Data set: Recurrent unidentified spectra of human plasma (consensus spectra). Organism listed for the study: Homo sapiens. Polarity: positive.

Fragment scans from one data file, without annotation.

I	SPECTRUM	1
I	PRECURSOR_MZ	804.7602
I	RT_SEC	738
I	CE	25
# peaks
84.0426	17
101.0695	83
129.1006	27
136.0741	56
175.0328	104
226.1537	21
249.1586	96
255.1438	14
257.1233	15
277.1536	70
405.2124	48
516.2479	69
516.7495	34
533.2703	20
573.7613	15
664.3423	17
670.0252	16
691.3970	48
691.8965	35
706.7077	18
707.0399	46
707.3454	34
707.8426	65
708.3452	19
712.7105	64
713.0455	78
713.3803	52
713.7127	23
750.4067	22
750.7401	18
774.4510	32
798.7564	48
799.0900	79
799.4223	31
799.7589	24
804.7604	999
$$$$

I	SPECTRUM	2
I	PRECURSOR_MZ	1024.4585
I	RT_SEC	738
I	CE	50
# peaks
72.0808	180
74.0600	94
84.0444	205
87.0552	87
102.0549	186
103.0541	40
120.0807	999
130.0497	45
139.0499	40
145.0970	63
155.1176	61
157.0606	65
169.0608	71
171.0763	49
173.0920	48
173.1283	142
177.1022	169
178.0610	42
181.0607	81
183.1127	57
185.0554	61
186.0911	50
187.0714	81
196.0718	52
197.0556	42
199.0712	65
209.0555	184
216.0978	110
226.0823	156
227.0662	238
231.1126	73
242.0770	126
244.0927	206
284.0877	52
288.1344	64
316.1292	44
$$$$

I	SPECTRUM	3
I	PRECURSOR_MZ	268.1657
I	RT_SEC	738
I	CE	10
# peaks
57.0700	5
71.0856	6
95.0856	7
97.1011	5
109.1011	5
136.0618	14
203.9030	9
221.9140	10
244.9640	10
245.0702	8
250.1550	199
251.1584	14
268.1656	999
$$$$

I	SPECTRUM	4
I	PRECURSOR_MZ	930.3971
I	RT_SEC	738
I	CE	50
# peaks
70.0658	860
72.0449	100
84.0450	658
84.0814	468
100.0399	844
101.0715	132
102.0556	999
110.0719	827
120.0812	142
127.0872	170
129.1028	638
130.0505	392
155.0820	460
159.0768	144
175.0347	958
176.0379	173
176.1188	262
181.0610	93
183.0769	105
187.0719	131
199.0717	169
200.1034	187
221.1040	152
227.0668	353
229.0824	411
235.1196	177
240.1348	214
242.1145	115
245.0774	331
249.0986	95
252.0985	113
274.1301	151
298.1037	91
316.1145	96
344.1089	465
357.1411	111
$$$$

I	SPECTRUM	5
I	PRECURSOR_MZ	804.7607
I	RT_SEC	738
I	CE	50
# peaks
70.0620	486
84.0414	211
84.0777	381
86.0934	369
91.0512	36
101.0680	205
110.0683	287
112.0840	30
115.0837	38
120.0778	59
129.0994	999
130.1027	48
131.1149	34
136.0728	816
137.0761	59
140.0790	57
155.0787	122
158.0897	55
162.0999	34
168.0740	68
175.0315	238
175.1163	57
186.0846	79
200.1368	56
226.1525	121
239.1114	75
240.0955	54
242.1476	31
249.1574	155
253.0909	77
255.1427	125
257.1220	61
268.1635	35
272.1695	44
299.1694	31
383.1908	67
$$$$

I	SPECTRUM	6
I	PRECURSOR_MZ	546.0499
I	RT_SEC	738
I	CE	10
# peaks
541.7957	20
542.2954	23
546.0496	999
$$$$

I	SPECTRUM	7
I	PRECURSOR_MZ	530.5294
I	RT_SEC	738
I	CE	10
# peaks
530.3189	60
530.5288	939
530.7793	999
$$$$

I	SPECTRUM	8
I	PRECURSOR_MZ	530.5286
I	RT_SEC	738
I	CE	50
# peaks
70.0652	690
74.0601	57
84.0444	43
84.0808	487
86.0965	71
110.0713	346
115.0865	36
120.0808	128
127.0864	34
129.1023	999
130.1055	58
140.0818	41
154.0862	126
155.0815	87
158.0926	38
162.1025	34
171.1128	44
172.0967	58
175.1189	59
181.1333	29
200.1397	76
207.1128	41
207.1492	53
225.0981	31
226.1550	109
253.0938	65
255.1452	114
272.1717	54
342.1778	34
342.2022	38
359.2040	29
368.1941	26
383.1933	37
453.2840	25
463.2670	29
481.2790	27
$$$$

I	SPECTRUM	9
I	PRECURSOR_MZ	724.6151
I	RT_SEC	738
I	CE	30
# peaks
85.0258	71
86.0940	999
91.0365	102
126.0525	100
129.0999	374
131.1155	386
138.0527	89
144.0633	103
175.0319	156
186.0740	240
204.0845	200
225.1214	161
226.1531	139
242.1480	348
257.1587	99
274.0904	111
299.1698	63
352.2325	67
370.2434	260
536.2579	80
536.5920	69
578.8013	78
579.0510	99
602.8183	129
603.0682	78
611.3265	244
611.3865	76
611.5781	322
611.8281	221
612.0792	120
651.8406	119
652.0909	220
652.3419	149
652.5918	75
702.3430	62
702.8455	57
$$$$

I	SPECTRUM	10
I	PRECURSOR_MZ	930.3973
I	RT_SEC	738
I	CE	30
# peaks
70.0661	186
84.0452	63
100.0401	257
102.0558	155
110.0721	261
129.1029	96
130.0506	115
150.0589	72
155.0820	154
175.0349	189
187.0718	55
200.1037	102
227.0666	77
229.0825	210
235.1195	144
240.1352	56
242.1139	179
245.0774	169
265.0866	59
271.1405	68
298.1044	56
316.1146	139
326.0992	77
344.1093	999
345.1128	129
357.1412	402
358.1440	60
375.1513	67
387.1517	61
415.1463	727
416.1492	105
473.1075	113
474.1104	86
486.1843	150
506.1918	332
507.1950	72
$$$$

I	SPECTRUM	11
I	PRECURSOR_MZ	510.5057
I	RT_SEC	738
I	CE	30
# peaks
56.0498	232
60.0448	476
70.0654	161
84.0447	107
84.0812	232
86.0968	571
87.1000	27
88.0395	94
101.1076	23
102.0553	735
103.0584	26
112.0395	58
120.0808	67
129.1025	999
130.0501	460
130.1058	65
131.0534	22
132.1020	84
173.0926	34
184.1082	41
198.1236	44
201.0872	73
209.0923	98
213.0872	26
215.1395	117
216.1341	64
226.1189	250
227.0665	46
240.1346	87
243.1343	43
244.1290	118
260.1971	58
347.2289	67
360.1228	50
475.3236	53
488.7760	25
$$$$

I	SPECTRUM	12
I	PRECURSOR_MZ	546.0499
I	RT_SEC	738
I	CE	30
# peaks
70.0656	84
84.0447	42
84.0812	512
85.0844	29
86.0969	999
87.1001	46
88.0396	37
102.0553	100
110.0717	119
129.1026	413
132.1022	397
141.1024	37
155.1180	43
169.0974	64
183.1132	46
187.1082	40
200.1397	28
201.1236	151
212.0921	51
215.1392	38
227.0666	33
229.1185	65
243.1345	30
247.1291	232
270.1509	32
282.1817	31
284.1470	71
284.1621	28
340.6902	29
358.1608	29
384.2065	29
411.2250	26
417.2146	32
425.7252	39
434.7298	32
441.2546	32
$$$$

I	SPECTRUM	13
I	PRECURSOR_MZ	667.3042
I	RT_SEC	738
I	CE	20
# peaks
72.0784	131
175.0317	91
214.1161	44
240.1324	131
268.1273	107
337.1487	56
354.1748	67
382.1703	190
390.7133	144
464.2477	151
464.7495	68
473.1049	69
497.1978	147
566.2927	329
566.7951	184
572.5899	95
572.9228	86
578.2636	248
578.5979	183
578.9327	128
611.2883	62
611.6214	63
630.8148	291
631.3158	173
631.8161	48
649.9528	64
655.6277	130
655.9581	241
656.2908	131
656.6234	72
661.3021	168
661.6304	727
661.9635	721
662.2983	306
662.6318	94
667.3046	999
$$$$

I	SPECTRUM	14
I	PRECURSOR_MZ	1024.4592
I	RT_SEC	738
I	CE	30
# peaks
72.0808	99
87.0552	56
120.0808	330
173.0922	126
173.1285	132
177.1021	78
183.1128	78
187.0714	154
201.1234	198
205.0822	61
216.0982	193
226.0824	217
227.0664	77
231.1126	107
244.0928	999
249.1234	81
254.1497	64
283.1037	75
284.0876	57
284.1608	104
288.1343	265
301.1141	613
302.1352	65
302.1707	80
306.1447	143
316.1291	70
355.1615	82
355.1981	73
367.1246	80
387.2023	64
399.1663	142
417.1769	109
420.1880	124
427.1615	56
448.1819	73
531.2211	69
$$$$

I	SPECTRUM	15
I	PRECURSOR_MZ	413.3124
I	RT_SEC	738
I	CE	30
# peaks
84.0809	999
85.0841	37
100.1121	210
104.1069	49
110.0600	27
117.1385	41
128.0707	41
129.1023	178
130.0863	613
131.0895	34
147.1126	108
171.0050	48
175.0342	117
184.0733	125
185.0767	42
189.0159	40
209.1649	93
210.1488	543
212.1282	71
227.1753	314
228.1593	112
237.1852	28
239.1389	264
240.1420	31
257.1494	33
271.1540	37
276.7277	448
277.2294	147
301.1410	197
337.2123	55
340.2591	188
340.7607	74
343.3065	343
344.3094	64
373.2809	43
413.3123	217
$$$$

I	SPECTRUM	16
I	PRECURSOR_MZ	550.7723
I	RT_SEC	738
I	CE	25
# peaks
70.0655	654
72.0812	105
85.1014	23
86.0968	144
109.1013	23
110.0713	61
127.0865	52
129.1026	40
132.1019	45
143.1182	328
144.1214	31
155.0817	446
156.0771	274
171.1129	152
227.1027	26
239.2369	56
252.1345	52
297.1921	42
325.1870	55
368.1565	260
369.1599	36
388.6824	464
389.1837	166
389.6836	30
418.2097	28
446.2032	41
456.7140	26
464.2137	141
465.7192	999
466.2208	451
466.7224	114
467.2253	147
$$$$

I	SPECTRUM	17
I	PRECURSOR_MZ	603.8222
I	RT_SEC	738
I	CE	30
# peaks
70.0631	139
84.0423	83
84.0785	59
86.0943	278
101.0689	222
110.0691	63
129.1003	436
136.0738	999
137.0771	79
175.0325	122
226.1535	214
242.1482	49
249.1583	871
250.1619	115
255.1441	37
257.1232	51
257.1595	53
277.1534	216
278.1567	41
353.2226	50
359.2031	53
368.1920	48
370.2442	127
383.1915	76
385.2193	41
405.2131	36
465.8936	62
471.8954	120
472.2309	82
481.2766	126
498.3034	56
506.2740	43
516.2482	50
563.3074	36
593.3047	90
603.8231	68
$$$$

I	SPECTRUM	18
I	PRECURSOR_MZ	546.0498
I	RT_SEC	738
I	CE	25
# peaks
70.0652	64
84.0444	35
84.0811	368
86.0967	999
87.0999	42
102.0553	100
110.0716	80
129.1024	418
132.1021	607
169.0971	49
183.1130	51
187.1080	36
201.1234	173
212.0921	56
229.1183	105
247.1289	547
248.1323	59
284.1465	105
340.6904	89
358.1618	39
375.6932	39
384.2063	50
425.7246	54
426.2241	35
441.0031	45
477.7726	35
509.0196	110
509.2712	94
509.5213	78
513.2763	116
513.5272	87
513.7760	70
541.7953	80
542.0449	92
542.2953	37
546.0490	82
$$$$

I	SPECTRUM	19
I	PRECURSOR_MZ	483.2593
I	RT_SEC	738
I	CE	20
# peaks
60.0425	164
86.0943	95
104.1050	58
120.0790	412
136.0740	438
175.0323	78
180.1039	66
249.1587	251
272.1707	260
277.1534	85
339.0722	84
354.9394	62
359.2029	273
383.0324	57
401.0423	287
419.0179	98
419.0530	580
437.0267	562
437.9880	113
438.0244	112
438.2398	159
441.2962	110
442.0704	65
443.0643	88
455.7468	99
455.9983	74
460.0788	150
461.0766	135
471.8958	61
476.2517	62
479.6564	226
479.8569	304
480.0574	265
480.2571	131
480.4587	58
483.2588	999
$$$$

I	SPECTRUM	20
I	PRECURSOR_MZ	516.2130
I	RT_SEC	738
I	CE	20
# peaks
120.0807	143
164.9203	47
165.1019	28
175.0342	170
178.2312	50
203.0816	136
294.1116	101
306.1125	52
350.1497	363
351.1524	39
352.1180	228
369.1444	761
370.1476	104
387.0703	191
428.0121	40
452.1969	49
470.2075	110
498.2016	65
516.2125	999
$$$$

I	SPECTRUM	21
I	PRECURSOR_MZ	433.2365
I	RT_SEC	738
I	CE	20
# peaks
60.0799	19
85.0275	13
89.0589	28
104.1060	11
122.0260	17
130.0854	32
133.0850	34
144.1010	41
175.0334	129
177.1112	15
178.2302	5
251.1248	13
253.1432	92
254.1458	13
298.2007	28
321.0235	16
375.1180	94
433.2365	999
$$$$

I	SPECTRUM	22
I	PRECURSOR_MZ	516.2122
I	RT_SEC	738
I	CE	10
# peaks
350.1497	70
351.1535	12
369.1435	12
387.0699	39
428.0109	10
516.2121	999
$$$$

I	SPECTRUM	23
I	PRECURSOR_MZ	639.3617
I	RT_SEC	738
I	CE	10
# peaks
639.3606	999
$$$$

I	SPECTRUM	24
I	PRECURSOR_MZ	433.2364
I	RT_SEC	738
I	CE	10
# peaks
175.0337	21
178.2277	13
392.8145	21
410.8254	16
415.2541	19
433.2365	999
$$$$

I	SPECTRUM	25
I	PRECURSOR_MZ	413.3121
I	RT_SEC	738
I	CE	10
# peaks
175.0341	6
371.9449	10
372.9793	6
397.2948	16
413.3117	999
$$$$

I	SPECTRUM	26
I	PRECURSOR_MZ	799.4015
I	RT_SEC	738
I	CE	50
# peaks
70.0645	999
71.0678	32
72.0801	82
84.0437	90
84.0801	346
86.0958	50
101.0702	21
102.0543	92
129.0651	29
129.1016	102
132.1012	42
143.1172	22
155.1172	36
181.0965	29
183.1485	51
195.1122	51
197.1278	67
199.1071	300
200.1752	24
209.0914	25
227.1020	171
229.1177	25
240.0973	76
243.1333	116
258.1078	38
311.1346	44
329.1454	26
$$$$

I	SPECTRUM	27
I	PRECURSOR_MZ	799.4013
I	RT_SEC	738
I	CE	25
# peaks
70.0647	137
84.0803	26
129.1018	22
199.1072	107
227.1022	463
228.1057	37
243.1334	52
261.1440	37
324.1550	22
340.1860	56
358.1967	999
359.2002	137
453.1975	41
584.2924	100
585.2951	20
655.3774	42
$$$$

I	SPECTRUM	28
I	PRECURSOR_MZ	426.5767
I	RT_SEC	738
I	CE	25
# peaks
70.0648	704
71.0680	21
72.0805	81
84.0804	49
86.0960	44
110.0710	999
111.0742	45
118.0858	39
120.0805	659
121.0837	49
129.1020	287
138.0658	37
175.0338	27
226.1548	178
227.1134	23
257.1395	158
267.1489	162
268.1523	21
285.1344	303
286.1377	40
295.1440	153
300.6949	20
349.8554	22
350.2290	319
350.7307	110
355.8591	22
375.2343	25
393.8881	138
394.2222	44
403.0773	44
414.1923	179
415.1955	40
423.7635	69
424.2644	30
$$$$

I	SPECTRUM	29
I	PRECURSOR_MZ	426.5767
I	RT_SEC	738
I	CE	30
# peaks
70.0647	801
71.0679	30
72.0803	70
84.0804	86
86.0959	53
110.0709	999
111.0741	43
120.0804	888
121.0837	66
129.1018	286
138.0658	22
175.0338	27
212.1179	30
226.1547	113
227.1136	61
244.1401	30
257.1394	177
267.1489	197
268.1523	21
285.1344	340
286.1378	50
295.1437	122
300.6945	20
350.2289	110
350.7307	35
375.2348	48
393.8881	24
403.0766	33
414.1923	290
415.1956	72
$$$$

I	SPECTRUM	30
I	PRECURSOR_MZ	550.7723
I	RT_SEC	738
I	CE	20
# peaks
70.0640	42
143.1169	50
155.0804	36
171.1118	37
325.1862	30
368.1560	32
388.6817	92
389.1830	31
465.7189	999
466.2204	440
466.7218	91
550.7717	41
$$$$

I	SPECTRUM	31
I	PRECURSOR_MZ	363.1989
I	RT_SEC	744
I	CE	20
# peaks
363.1989	999
$$$$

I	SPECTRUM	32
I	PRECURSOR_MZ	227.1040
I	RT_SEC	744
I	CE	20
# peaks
84.9597	14
89.0598	5
90.9767	12
114.9715	8
143.9969	21
144.9921	18
161.0648	7
161.9696	5
162.0074	48
163.0027	49
163.9402	11
163.9649	7
180.0181	7
181.0135	8
181.9508	11
183.0778	14
186.9565	8
205.0909	91
227.1040	999
$$$$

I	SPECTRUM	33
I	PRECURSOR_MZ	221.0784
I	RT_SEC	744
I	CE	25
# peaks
56.9647	42
57.0697	26
60.0441	10
81.0696	13
84.9596	32
88.0392	76
89.0596	49
90.9765	64
95.0853	14
97.9911	13
111.9682	22
114.9714	30
116.0018	33
120.0806	12
129.9787	21
130.1225	14
134.0123	67
152.0228	13
157.0171	17
157.9737	17
165.0545	11
166.9875	13
174.9848	96
175.0277	59
175.0864	31
176.0229	12
179.1066	15
181.0720	36
193.0383	21
198.0008	70
198.9278	11
198.9688	18
210.9214	12
216.9793	24
217.0019	15
221.0785	999
$$$$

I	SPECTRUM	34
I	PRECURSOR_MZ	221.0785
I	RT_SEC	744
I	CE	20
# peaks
56.9646	5
57.0697	6
84.9596	6
88.0392	20
89.0596	17
90.9766	29
114.9713	6
116.0018	9
134.0124	15
157.0171	6
157.9737	11
174.9849	16
175.0278	18
175.0865	8
181.0718	9
193.0382	6
198.0008	29
203.1078	6
216.9793	5
217.0021	5
221.0784	999
$$$$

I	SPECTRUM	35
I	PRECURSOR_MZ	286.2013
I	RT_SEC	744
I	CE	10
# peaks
138.0523	16
158.0108	6
222.8996	6
223.0276	27
227.1276	16
240.1521	5
240.9100	15
241.0020	10
241.0381	29
244.9172	6
244.9297	12
244.9861	10
245.0218	6
246.0068	9
246.0434	23
246.0645	12
262.9278	17
262.9968	5
263.0316	17
263.9076	5
264.0181	8
264.0374	10
264.0542	12
264.0751	5
286.2012	999
$$$$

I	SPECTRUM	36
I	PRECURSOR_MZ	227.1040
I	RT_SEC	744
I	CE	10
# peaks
90.9767	6
143.9969	23
144.9921	17
158.9641	7
162.0074	49
163.0027	46
180.0181	8
181.0134	7
185.0234	7
186.0074	5
186.0186	7
186.9563	24
186.9810	7
204.9670	9
227.1040	999
$$$$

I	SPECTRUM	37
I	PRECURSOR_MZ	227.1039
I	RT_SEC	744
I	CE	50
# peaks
55.9344	101
56.9648	549
70.0651	42
84.0808	41
84.9597	999
90.9477	58
98.9866	49
100.9910	120
102.9703	251
104.0306	55
113.0359	46
113.1074	40
113.9637	43
116.9718	65
116.9971	69
117.0384	56
117.9797	43
118.9673	59
119.0016	393
119.9752	51
120.9808	126
126.0437	163
134.0124	57
134.0964	111
135.0077	103
137.0121	278
139.0515	304
145.0172	93
161.0121	66
161.0646	216
163.0277	896
181.0383	275
183.0778	46
189.0434	180
203.9384	45
207.0540	658
$$$$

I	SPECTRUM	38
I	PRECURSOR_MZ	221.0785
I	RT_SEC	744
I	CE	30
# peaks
56.9647	337
57.0697	119
60.0441	53
67.0540	49
81.0696	66
84.9596	186
88.0392	299
89.0595	107
90.9764	138
91.0539	57
95.0853	79
97.9911	65
105.0696	76
111.9681	112
114.9714	145
116.0018	131
120.0806	63
129.9788	131
130.1225	71
134.0123	292
152.0228	73
157.0171	67
158.0599	67
166.9875	64
174.9848	464
175.0276	232
175.0865	73
179.1066	51
181.0719	120
193.0383	78
198.0008	214
198.9687	58
210.9214	49
216.9795	85
217.0020	67
221.0787	999
$$$$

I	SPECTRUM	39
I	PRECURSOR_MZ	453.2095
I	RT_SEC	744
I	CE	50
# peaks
56.9644	113
57.0695	27
70.0648	144
72.0805	26
84.0439	36
84.0803	53
86.0962	56
89.0593	44
100.9905	36
110.0708	65
119.0011	158
120.0804	41
137.0117	136
145.0168	65
155.0698	32
161.0114	22
163.0274	705
181.0380	246
189.0430	252
207.0536	999
208.0568	25
231.0534	42
233.0693	659
251.0799	596
252.0833	27
259.0850	40
277.0955	321
321.1221	84
$$$$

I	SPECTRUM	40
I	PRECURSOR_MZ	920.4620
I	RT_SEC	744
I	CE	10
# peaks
175.0335	11
920.4614	999
$$$$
